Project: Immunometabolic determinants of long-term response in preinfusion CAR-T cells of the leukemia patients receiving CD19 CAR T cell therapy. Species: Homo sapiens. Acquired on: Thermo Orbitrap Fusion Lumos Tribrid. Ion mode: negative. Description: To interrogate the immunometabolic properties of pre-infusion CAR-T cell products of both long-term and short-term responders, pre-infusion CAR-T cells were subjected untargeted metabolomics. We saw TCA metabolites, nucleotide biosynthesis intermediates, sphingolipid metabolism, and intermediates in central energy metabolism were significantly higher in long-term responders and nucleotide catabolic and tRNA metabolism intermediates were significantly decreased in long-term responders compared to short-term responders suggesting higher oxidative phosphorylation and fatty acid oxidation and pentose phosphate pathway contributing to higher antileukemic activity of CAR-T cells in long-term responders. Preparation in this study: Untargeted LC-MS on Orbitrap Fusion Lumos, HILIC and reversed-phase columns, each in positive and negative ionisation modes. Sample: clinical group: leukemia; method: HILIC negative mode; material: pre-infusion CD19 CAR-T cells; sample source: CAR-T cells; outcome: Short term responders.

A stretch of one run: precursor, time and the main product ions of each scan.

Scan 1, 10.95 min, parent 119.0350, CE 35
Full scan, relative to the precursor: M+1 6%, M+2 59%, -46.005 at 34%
large: 59.014

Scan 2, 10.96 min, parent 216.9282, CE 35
large: 59.014, 96.969, 174.992 | small: 78.959, 132.982

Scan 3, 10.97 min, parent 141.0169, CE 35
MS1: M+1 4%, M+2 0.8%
large: 59.014

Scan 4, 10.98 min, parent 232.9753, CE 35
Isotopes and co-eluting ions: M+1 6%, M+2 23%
large: 59.014 | small: 154.947, 172.957, 188.985, 214.913

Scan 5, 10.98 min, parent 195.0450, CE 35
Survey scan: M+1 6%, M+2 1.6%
large: 78.959, 88.015, 88.048, 89.021, 96.969, 112.015, 113.021, 114.027 | small: 60.053, 61.059, 67.019, 68.025, 87.042, 89.054, 90.027, 112.985, 132.038, 195.044

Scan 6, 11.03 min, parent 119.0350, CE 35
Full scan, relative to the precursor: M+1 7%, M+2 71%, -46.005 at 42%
large: 59.014

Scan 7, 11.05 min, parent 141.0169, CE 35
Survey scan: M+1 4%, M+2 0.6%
large: 59.014

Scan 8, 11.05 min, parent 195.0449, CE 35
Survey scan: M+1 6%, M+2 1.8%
large: 78.959, 88.015, 88.048, 89.021, 96.969, 112.015, 113.021, 114.027 | small: 60.053, 61.059, 67.019, 68.025, 87.042, 89.054, 90.027, 131.031, 132.038, 195.044

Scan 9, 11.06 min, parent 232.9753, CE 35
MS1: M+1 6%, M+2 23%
large: 59.013 | small: 154.947, 172.957, 188.985, 214.914, 232.975

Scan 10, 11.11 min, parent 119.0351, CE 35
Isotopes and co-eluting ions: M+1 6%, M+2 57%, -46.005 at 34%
large: 59.014

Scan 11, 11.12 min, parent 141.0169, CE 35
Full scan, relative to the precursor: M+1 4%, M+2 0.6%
large: 59.013

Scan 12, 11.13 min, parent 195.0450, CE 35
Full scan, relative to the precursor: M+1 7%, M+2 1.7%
large: 78.959, 88.015, 88.048, 89.021, 96.969, 112.015, 113.021, 114.027 | small: 60.053, 61.059, 68.025, 68.995, 87.008, 87.042, 89.054, 90.027, 132.038, 195.044
